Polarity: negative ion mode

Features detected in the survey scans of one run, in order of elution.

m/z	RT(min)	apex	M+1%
532.289	9.81	2.7e1	-
114.933	9.81	1.2e1	-
118.989	9.81	7.1e0	-
122.900	9.81	5.1e0	-
118.900	9.82	4.1e0	-
190.935	9.83	7.1e0	-
123.902	9.83	5.2e0	-
486.289	9.83	1.9e1	-
585.213	9.83	1.0e1	-
206.971	9.84	1.8e1	-
162.841	9.85	1.3e1	-
218.866	9.85	1.2e1	-
103.920	9.86	1.6e1	-
207.841	9.86	6.1e0	-
102.950	9.87	3.4e1	-
117.927	9.87	2.8e1	-
101.937	9.89	1.1e1	-
118.932	9.89	1.1e1	-
173.873	9.90	1.9e1	-
145.932	9.90	1.4e1	-
150.916	9.90	5.1e0	-
189.857	9.90	5.1e0	-
128.932	9.91	6.1e0	-
152.908	9.91	5.1e0	-
175.871	9.91	4.1e0	-
190.928	9.92	1.1e1	-
101.941	9.93	1.1e1	-
125.874	9.94	3.4e1	-
118.925	9.94	8.1e0	-
113.925	9.94	6.1e0	-
141.867	9.94	6.1e0	-
197.863	9.94	4.0e0	-
174.880	9.95	1.6e1	-
352.855	9.95	6.2e0	-
153.871	9.96	1.0e1	-
125.877	9.98	2.7e1	-
272.804	9.98	1.8e1	-
584.201	9.98	1.8e1	-
157.867	9.98	8.5e0	-
125.927	9.99	2.0e1	-
134.893	10.00	2.0e1	-
137.011	10.01	2.8e1	-
160.845	10.01	1.5e1	-
216.855	10.01	9.1e0	-
207.836	10.01	7.1e0	-
118.988	10.01	5.1e0	-
215.870	10.02	9.1e0	-
101.929	10.02	6.1e0	-
100.933	10.04	3.6e1	-
774.275	10.05	1.5e1	-
272.791	10.05	1.1e1	-
162.841	10.05	1.1e1	-
162.902	10.05	4.4e0	-
126.884	10.05	4.1e0	-
677.363	10.05	1.3e1	-
189.862	10.05	7.1e0	-
190.880	10.05	5.1e0	-
397.144	10.06	1.0e1	-
339.197	10.06	1.0e1	-
129.876	10.06	6.1e0	-
147.892	10.06	5.1e0	-
531.289	10.07	4.1e1	-
134.896	10.07	3.1e1	-
173.874	10.07	2.2e1	-
125.879	10.08	2.0e1	-
128.931	10.08	5.6e0	-
141.868	10.09	6.1e0	-
676.370	10.10	3.9e1	-
103.917	10.10	1.0e1	-
162.984	10.11	1.1e1	-
123.906	10.11	7.8e0	-
127.875	10.11	2.3e1	-
137.011	10.13	2.3e1	-
180.889	10.13	6.1e0	-
406.284	10.13	3.0e0	-
677.376	10.14	1.4e1	-
135.902	10.14	1.1e1	-
459.211	10.14	8.1e0	-
197.804	10.14	6.1e0	-
199.853	10.15	1.8e1	-
486.279	10.15	1.4e1	-
125.928	10.16	2.1e1	-
711.326	10.16	9.1e0	-
202.930	10.16	4.1e0	-
112.980	10.16	7.1e0	-
103.921	10.17	1.4e1	-
206.979	10.17	1.3e1	-
100.935	10.19	3.2e1	-
187.849	10.19	1.7e1	-
532.290	10.19	1.7e1	-
168.834	10.19	6.0e0	-
134.893	10.20	2.6e1	-
114.936	10.20	1.6e1	-
722.372	10.20	1.5e1	-
159.873	10.20	9.1e0	-
485.284	10.21	4.3e1	-
162.845	10.21	1.5e1	-
178.865	10.21	4.1e0	-
117.929	10.22	3.3e1	-
172.862	10.22	1.2e1	-
216.850	10.22	1.2e1	-
127.871	10.22	2.0e1	-
174.868	10.22	1.0e1	-
123.904	10.22	4.0e0	-
272.788	10.23	1.3e1	-
179.850	10.23	4.6e0	-
249.186	10.24	3.1e1	-
486.262	10.24	9.2e0	-
135.911	10.24	6.2e0	-
100.931	10.25	3.8e1	-
136.884	10.25	1.2e1	-
162.985	10.25	1.1e1	-
118.992	10.25	8.1e0	-
174.872	10.27	2.2e1	-
172.828	10.27	7.1e0	-
249.150	10.27	1.8e1	-
118.928	10.28	1.2e1	-
183.015	10.28	1.2e1	-
124.894	10.29	4.1e0	-
650.320	10.30	5.1e0	-
134.897	10.32	2.1e1	-
217.863	10.32	1.4e1	-
141.875	10.32	7.1e0	-
126.932	10.32	5.1e0	-
102.949	10.33	3.1e1	-
206.977	10.33	1.3e1	-
158.937	10.33	4.1e0	-
676.372	10.34	1.7e1	-
170.827	10.34	8.4e0	-
101.925	10.34	5.1e0	-
485.276	10.35	3.1e1	-
103.920	10.35	1.4e1	-
339.199	10.36	1.1e1	-
161.867	10.36	1.0e1	-
122.898	10.36	7.1e0	-
153.875	10.37	8.1e0	-
123.899	10.37	4.1e0	-
163.858	10.38	1.0e1	-
125.876	10.38	2.6e1	-
118.935	10.38	1.9e1	-
197.813	10.38	1.3e1	-
112.985	10.40	7.1e0	-
137.011	10.41	3.1e1	-
173.869	10.42	1.8e1	-
162.841	10.42	1.4e1	-
145.930	10.42	1.3e1	-
200.855	10.42	1.2e1	-
129.870	10.42	9.1e0	-
592.609	10.42	3.0e0	-
100.932	10.44	4.3e1	-
197.820	10.45	1.2e1	-
195.811	10.45	1.1e1	-
112.982	10.45	6.1e0	-
114.937	10.46	1.9e1	-
113.929	10.47	5.1e0	-
175.867	10.48	5.1e0	-
117.929	10.49	3.6e1	-
141.873	10.49	8.1e0	-
405.268	10.50	1.4e1	-
485.286	10.50	1.1e1	-
118.989	10.50	7.1e0	-
649.321	10.50	5.1e0	-
218.987	10.50	4.1e0	-
155.867	10.53	5.6e0	-
144.923	10.54	1.4e1	-
217.866	10.54	1.3e1	-
125.876	10.54	2.7e1	-
173.869	10.54	1.6e1	-
206.823	10.54	4.1e0	-
215.870	10.55	7.6e0	-
164.840	10.55	5.1e0	-
102.945	10.58	2.4e1	-
127.870	10.58	1.9e1	-
118.928	10.58	1.0e1	-
199.853	10.60	1.9e1	-
215.867	10.60	1.2e1	-
195.815	10.60	1.2e1	-
187.841	10.60	7.8e0	-
134.892	10.61	2.9e1	-
144.923	10.61	1.6e1	-
170.870	10.61	7.1e0	-
101.927	10.61	5.5e0	-
721.364	10.63	3.9e1	-
676.361	10.63	2.0e1	-
103.923	10.63	1.2e1	-
127.870	10.65	2.1e1	-
143.864	10.65	6.1e0	-
128.929	10.65	6.1e0	-
156.874	10.65	3.0e0	-
100.933	10.65	4.1e1	-
405.267	10.65	2.0e1	-
113.925	10.65	7.1e0	-
174.873	10.66	1.6e1	-
172.866	10.66	1.5e1	-
103.920	10.66	7.2e0	-
110.954	10.66	3.0e0	-
197.807	10.67	1.4e1	-
122.899	10.67	5.1e0	-
145.929	10.68	1.4e1	-
146.931	10.70	1.0e1	-
163.852	10.71	8.1e0	-
287.799	10.71	6.1e0	-
208.839	10.71	5.1e0	-
368.978	10.71	4.1e0	-
183.016	10.73	9.1e0	-
155.870	10.73	5.1e0	-
172.830	10.74	1.3e1	-
144.927	10.74	1.3e1	-
125.874	10.75	2.8e1	-
102.951	10.76	2.3e1	-
164.847	10.76	6.1e0	-
160.845	10.76	1.6e1	-
218.871	10.76	8.9e0	-
481.675	10.79	3.0e0	-
118.994	10.80	7.0e0	-
141.867	10.80	6.1e0	-
118.926	10.82	1.4e1	-
272.801	10.82	1.3e1	-
197.807	10.82	1.1e1	-
162.842	10.82	1.5e1	-
136.897	10.82	1.4e1	-
144.924	10.83	2.2e1	-
180.862	10.83	8.1e0	-
199.859	10.86	1.4e1	-
135.904	10.86	1.1e1	-
170.838	10.87	1.0e1	-
125.875	10.87	2.8e1	-
174.870	10.87	1.4e1	-
162.838	10.87	1.4e1	-
206.830	10.87	8.1e0	-
173.871	10.88	2.0e1	-
144.924	10.90	1.9e1	-
112.986	10.90	1.3e1	-
101.928	10.90	9.5e0	-
270.863	10.90	6.1e0	-
379.224	10.90	5.1e0	-
137.009	10.91	2.9e1	-
134.895	10.91	2.9e1	-
160.845	10.91	1.7e1	-
405.277	10.91	1.6e1	-
118.933	10.91	1.1e1	-
183.011	10.91	1.1e1	-
117.929	10.92	3.1e1	-
146.940	10.93	1.9e1	-
262.851	10.93	1.0e1	-
198.864	10.93	1.0e1	-
159.866	10.93	9.1e0	-
145.931	10.94	1.3e1	-
216.860	10.94	8.1e0	-
195.811	10.94	8.1e0	-
206.834	10.94	5.1e0	-
134.985	10.95	8.1e0	-
127.874	10.96	1.9e1	-
287.770	10.96	6.1e0	-
125.928	10.97	2.3e1	-
101.941	10.97	9.1e0	-
418.980	10.98	8.6e0	-
207.828	10.98	8.1e0	-
162.838	10.99	1.8e1	-
118.928	10.99	1.3e1	-
173.868	11.01	1.8e1	-
215.870	11.01	8.1e0	-
227.797	11.01	6.1e0	-
103.922	11.02	1.4e1	-
135.905	11.03	6.9e0	-
157.869	11.03	5.1e0	-
168.837	11.04	9.1e0	-
129.872	11.04	6.1e0	-
100.933	11.04	3.8e1	-
206.969	11.04	1.3e1	-
103.918	11.04	1.0e1	-
163.859	11.04	8.1e0	-
352.847	11.04	6.4e0	-
186.885	11.04	5.3e0	-
161.860	11.05	1.4e1	-
199.855	11.06	1.7e1	-
339.212	11.06	7.8e0	-
151.879	11.06	4.1e0	-
141.869	11.07	1.1e1	-
218.860	11.08	8.1e0	-
127.871	11.09	1.7e1	-
513.303	11.09	1.3e1	-
118.990	11.09	7.1e0	-
123.907	11.09	6.0e0	-
145.927	11.09	1.4e1	-
136.894	11.09	1.2e1	-
209.824	11.10	4.1e0	-
160.844	11.12	1.8e1	-
485.286	11.12	1.2e1	-
101.933	11.12	1.0e1	-
164.841	11.12	1.0e1	-
125.876	11.13	3.4e1	-
144.926	11.15	1.7e1	-
217.866	11.15	1.1e1	-
160.839	11.16	1.5e1	-
134.985	11.16	7.1e0	-
134.895	11.17	3.5e1	-
405.268	11.17	1.4e1	-
103.925	11.18	1.4e1	-
162.837	11.18	1.3e1	-
173.874	11.19	1.7e1	-
146.941	11.19	1.6e1	-
147.884	11.19	7.1e0	-
170.835	11.20	9.1e0	-
183.011	11.20	1.3e1	-
145.932	11.20	9.1e0	-
207.839	11.20	9.1e0	-
151.880	11.20	4.1e0	-
163.863	11.21	1.0e1	-
159.872	11.22	1.0e1	-
352.848	11.22	5.1e0	-
102.945	11.24	3.3e1	-
137.011	11.24	3.0e1	-
101.941	11.24	1.3e1	-
172.830	11.25	1.5e1	-
195.809	11.25	9.1e0	-
262.855	11.25	7.1e0	-
127.873	11.26	1.6e1	-
197.807	11.26	1.6e1	-
160.846	11.26	1.4e1	-
187.852	11.26	1.4e1	-
219.852	11.26	3.0e0	-
153.869	11.27	6.1e0	-
113.927	11.30	1.1e1	-
155.866	11.30	9.1e0	-
125.932	11.31	2.4e1	-
405.266	11.31	1.3e1	-
141.928	11.31	4.1e0	-
141.869	11.31	8.1e0	-
164.835	11.31	8.1e0	-
145.931	11.32	1.3e1	-
183.017	11.32	1.1e1	-
297.162	11.33	2.0e1	-
170.837	11.33	1.1e1	-
122.897	11.34	6.1e0	-
174.874	11.37	1.9e1	-
206.820	11.37	7.1e0	-
207.837	11.37	1.2e1	-
161.865	11.37	1.1e1	-
118.992	11.37	1.1e1	-
128.927	11.37	4.4e0	-
134.897	11.38	3.5e1	-
157.866	11.39	7.1e0	-
132.901	11.39	3.0e0	-
160.845	11.40	1.8e1	-
197.865	11.40	7.1e0	-
102.949	11.41	2.7e1	-
161.858	11.41	1.3e1	-
174.822	11.41	8.1e0	-
337.205	11.41	7.1e0	-
129.868	11.41	7.1e0	-
183.013	11.42	1.0e1	-
378.761	11.42	3.5e0	-
297.160	11.43	1.8e1	-
217.869	11.43	1.1e1	-
135.901	11.43	6.1e0	-
146.934	11.44	1.7e1	-
485.281	11.44	1.1e1	-
127.870	11.45	2.5e1	-
199.855	11.45	1.8e1	-
170.829	11.46	1.0e1	-
311.174	11.46	9.7e0	-
141.869	11.46	7.1e0	-
208.824	11.46	6.1e0	-
114.935	11.47	1.7e1	-
162.838	11.47	1.5e1	-
100.933	11.48	4.5e1	-
168.845	11.48	7.3e0	-
125.874	11.49	2.7e1	-
172.868	11.49	1.3e1	-
134.988	11.49	9.5e0	-
145.931	11.50	1.4e1	-
102.950	11.53	3.2e1	-
165.903	11.53	3.0e0	-
127.872	11.57	1.8e1	-
164.835	11.57	8.1e0	-
128.926	11.57	6.1e0	-
173.872	11.58	1.9e1	-
297.164	11.58	1.6e1	-
112.989	11.58	6.1e0	-
144.925	11.59	2.2e1	-
134.986	11.60	9.1e0	-
132.902	11.62	3.0e0	-
559.318	11.63	9.1e0	-
118.993	11.63	7.0e0	-
146.939	11.64	1.3e1	-
125.877	11.65	2.5e1	-
123.901	11.65	5.1e0	-
206.972	11.66	1.2e1	-
101.934	11.67	1.5e1	-
103.923	11.67	9.1e0	-
114.937	11.68	2.1e1	-
170.834	11.68	1.6e1	-
485.281	11.69	1.5e1	-
172.829	11.69	9.7e0	-
274.800	11.69	5.1e0	-
456.738	11.69	3.0e0	-
127.873	11.70	1.6e1	-
162.837	11.70	1.4e1	-
176.857	11.70	5.1e0	-
